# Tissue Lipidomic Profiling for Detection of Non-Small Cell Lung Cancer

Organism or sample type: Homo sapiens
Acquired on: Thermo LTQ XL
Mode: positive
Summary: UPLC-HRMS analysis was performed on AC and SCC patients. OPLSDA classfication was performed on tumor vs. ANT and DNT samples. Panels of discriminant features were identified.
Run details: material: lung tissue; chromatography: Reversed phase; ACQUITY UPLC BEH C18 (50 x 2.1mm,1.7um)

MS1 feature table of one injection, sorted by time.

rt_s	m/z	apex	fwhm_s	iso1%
228	738.5062	1.4e7	10	47
228	512.4673	7.2e6	10	34
229	722.5116	7.3e6	13	48
230	792.5744	1.8e7	21	46
231	776.5781	1.0e7	30	46
231	764.5222	6.4e6	15	54
233	670.4673	2.8e7	10	39
233	653.4408	7.6e6	9	37
235	774.5639	2.6e7	29	46
238	429.3726	1.1e7	9	39
239	708.5401	6.3e6	19	44
241	713.4958	1.1e7	11	49
243	431.3519	6.9e6	11	32
243	784.5843	6.6e6	21	49
244	802.5942	2.5e7	25	47
244	556.5298	1.2e7	11	40
245	818.5903	7.8e7	18	49
245	814.5586	1.7e7	10	49
246	800.5794	5.1e7	12	49
248	366.3728	2.5e7	10	25
250	824.5792	2.7e7	14	52
250	340.3572	1.6e7	10	23
251	842.5899	3.3e7	26	50
253	796.5477	1.1e7	11	53
258	512.5042	2.6e8	10	34
262	782.5320	6.7e6	13	-
262	844.6017	6.6e6	47	44
263	670.4673	1.2e7	10	39
264	538.5192	2.3e7	15	38
269	854.5687	9.2e6	10	55
273	675.5437	2.2e8	13	41
273	697.5250	1.2e7	11	43
273	804.5531	9.5e6	29	-
276	678.5063	2.4e7	11	39
281	701.5596	2.3e8	13	44
281	723.5409	1.4e7	13	44
283	121.1225	1.5e7	205	-
284	754.5377	3.7e7	11	46
284	594.4855	6.6e6	14	-
286	830.5686	3.1e7	27	56
296	1153.7204	7.8e6	10	61
296	808.5117	5.8e6	15	58
297	698.4988	1.6e7	9	41
297	540.4984	6.9e6	17	38
298	774.5646	1.1e7	14	46
298	840.5898	9.7e6	17	61
299	730.5377	2.7e8	14	45
299	675.5428	6.8e7	20	-
299	704.5218	4.7e7	14	40
299	826.5949	2.4e7	15	51
299	802.5943	2.1e7	11	53
299	727.5746	1.3e7	9	37
299	856.5839	8.3e6	11	55
300	677.5586	5.1e7	10	40
300	766.5371	1.8e7	16	-
300	792.5511	1.5e7	10	53
300	750.5416	1.0e7	18	-
300	694.5606	1.0e7	15	42
300	764.5205	6.5e6	12	56
300	722.5108	6.2e6	11	50
301	337.2733	1.8e7	12	21
301	788.5192	1.8e7	10	50
301	339.2891	1.7e7	14	23
301	784.5472	1.3e7	14	55
304	365.1052	1.3e8	9	14
304	599.4085	2.9e7	8	35
304	406.3289	2.0e7	14	26
304	752.5197	1.2e7	9	50
304	699.5168	1.2e7	9	53
304	162.0759	7.0e6	10	-
304	746.5098	6.8e6	10	-
304	516.4216	6.0e6	8	34
305	806.5691	5.3e8	14	51
305	205.0681	5.5e7	9	7
305	122.0813	4.6e7	10	4
305	828.5500	3.8e7	8	53
305	369.3512	3.0e7	9	27
305	795.5138	2.5e7	10	43
305	778.5346	2.5e7	9	58
305	827.6618	1.4e7	16	51
305	623.5026	7.1e6	10	49
305	812.5428	6.6e6	10	52
305	740.5213	6.5e6	14	49
305	598.4119	6.1e6	8	-
307	756.5534	3.6e8	23	47
307	790.5588	1.7e7	15	52
307	802.5351	1.6e7	9	49
307	773.5298	1.5e7	13	51
307	738.5067	1.2e7	16	38
307	755.5172	9.7e6	10	-
307	767.5408	9.5e6	17	-
307	737.5111	7.4e6	9	-
308	184.0731	2.8e7	22	6
308	599.5028	1.7e7	12	42
308	711.5396	1.5e7	8	43
308	876.5585	1.0e7	9	57
309	780.5532	3.3e8	13	50
310	689.5591	6.7e8	10	43
310	842.5893	4.1e7	10	51
312	721.5845	3.2e7	9	40
